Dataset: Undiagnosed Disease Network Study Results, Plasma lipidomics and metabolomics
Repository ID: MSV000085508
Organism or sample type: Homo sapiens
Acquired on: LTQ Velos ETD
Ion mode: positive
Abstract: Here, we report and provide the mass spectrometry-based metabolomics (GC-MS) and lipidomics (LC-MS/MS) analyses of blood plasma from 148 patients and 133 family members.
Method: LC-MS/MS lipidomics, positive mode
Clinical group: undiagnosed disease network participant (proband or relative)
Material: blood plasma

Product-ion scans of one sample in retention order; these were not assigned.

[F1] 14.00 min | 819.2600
689.472/999
801.758/843
759.644/485
575.475/383
745.997/290
759.032/274
802.871/256
497.542/250
800.991/238
731.668/228
459.387/215
563.615/188
775.760/186
631.561/178
743.543/175
561.453/173
783.743/173
617.469/159
505.356/159
545.464/158
633.547/158
649.554/157
629.435/153
498.449/152
784.569/149
529.414/146
445.415/146
531.299/144

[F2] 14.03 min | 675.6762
184.074/999
185.077/299
186.078/131
338.342/78
321.315/32
125.001/31
303.304/17
97.101/15
95.086/11

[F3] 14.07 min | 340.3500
323.304/999
305.336/498
322.361/98
304.336/43
256.324/35
303.317/32
284.252/28
270.239/26
269.332/24
227.220/23
164.195/21
228.248/20
242.195/18
185.189/18
324.005/18
199.227/17
255.279/17
186.207/16
241.254/16
151.180/15
200.212/15
213.197/15
214.191/14
150.115/14
136.169/12
163.121/12
114.116/12
123.147/12

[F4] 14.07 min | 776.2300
184.074/999
355.070/655
439.283/342
359.029/123
429.091/122
223.064/120
281.050/117
341.018/100
371.099/93
299.063/82
437.314/71
133.085/65
96.954/60
185.078/56
149.046/55
594.286/54
385.302/53
233.923/49
216.982/46
561.771/45
106.886/44
119.995/42

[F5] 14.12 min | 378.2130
360.270/999
98.980/537
361.170/466
97.094/311
157.122/308
101.037/279
115.102/276
111.134/271
141.143/259
113.066/256
123.132/236
248.227/202
343.182/173
155.165/157
290.231/145
109.067/141
125.136/117
318.340/108
137.168/106
203.191/78
85.088/74
226.117/72
320.321/72
334.232/69
266.181/68
191.111/68
342.318/64
315.210/59

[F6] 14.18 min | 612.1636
355.071/999
281.051/663
299.062/513
223.064/492
283.265/119
285.009/100
225.043/97
123.041/80
284.268/73
195.100/72
357.067/67
311.297/63
309.170/60
181.084/54
297.082/48
223.093/47
251.123/41
351.185/39
193.083/38
165.052/35
239.169/35
267.123/34
518.505/34
435.243/33
378.891/33
411.103/32
213.880/32
295.150/32

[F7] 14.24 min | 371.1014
285.010/999
355.071/760
267.000/493
281.051/85
133.086/66
299.062/46
149.045/44
268.977/42
111.044/40
129.054/34
255.121/30
123.042/30
106.086/30
339.037/29
268.263/29
101.060/28
183.063/23
209.079/23
97.064/23
109.101/20
193.847/19
141.090/18
317.049/17
319.727/17
145.972/16
216.057/16
184.009/16
248.132/15

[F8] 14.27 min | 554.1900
373.095/999
537.458/643
447.136/574
371.139/335
536.298/251
372.106/230
446.372/125
496.347/110
535.372/82
494.371/77
424.262/73
445.174/72
223.141/66
509.433/60
518.265/47
501.417/46
466.182/46
237.110/46
239.130/45
423.255/42
477.387/41
519.468/40
433.477/36
510.314/33
493.249/33
365.131/32
281.125/32
440.135/32

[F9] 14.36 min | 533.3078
474.872/999
288.911/228
415.859/227
133.086/187
347.923/185
492.884/183
123.041/135
300.910/125
304.903/113
322.912/95
137.058/83
153.092/80
433.871/72
315.985/71
473.891/70
306.921/66
111.080/66
181.083/66
378.387/65
219.819/63
235.827/61

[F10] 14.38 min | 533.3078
515.283/999
524.885/440
516.320/359
475.206/282
473.289/215
445.320/195
403.163/153
489.324/109
497.243/107
419.179/102
498.258/98
474.065/80
487.357/78
345.214/75
347.308/63
459.240/63
521.894/62
327.259/61
329.233/60
333.215/59
343.072/58
401.187/57
360.417/55
461.269/54
255.142/52
377.373/51
371.263/51
415.952/50

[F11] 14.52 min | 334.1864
317.210/999
316.231/730
97.099/205
169.110/180
157.149/174
123.058/162
148.977/159
171.168/157
109.098/152
204.082/143
299.226/143
113.054/138
115.141/135
274.230/132
215.161/123
98.983/119
306.185/100
141.159/78
167.078/69
271.291/67
288.227/62
203.165/60
73.049/58
298.218/54
207.240/50
111.101/50
257.203/49
249.285/49

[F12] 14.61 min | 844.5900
724.515/999
826.564/615
785.646/302
827.655/283
809.274/269
545.974/206
714.481/191
768.216/170
784.545/168
808.005/167
786.479/157
825.664/153
696.492/152
607.602/137
791.467/131
502.655/127
670.425/115
756.607/115
599.279/114
614.104/114
691.063/109
400.239/104
731.907/101
833.368/93
547.470/93
264.237/91
498.255/89
712.594/88
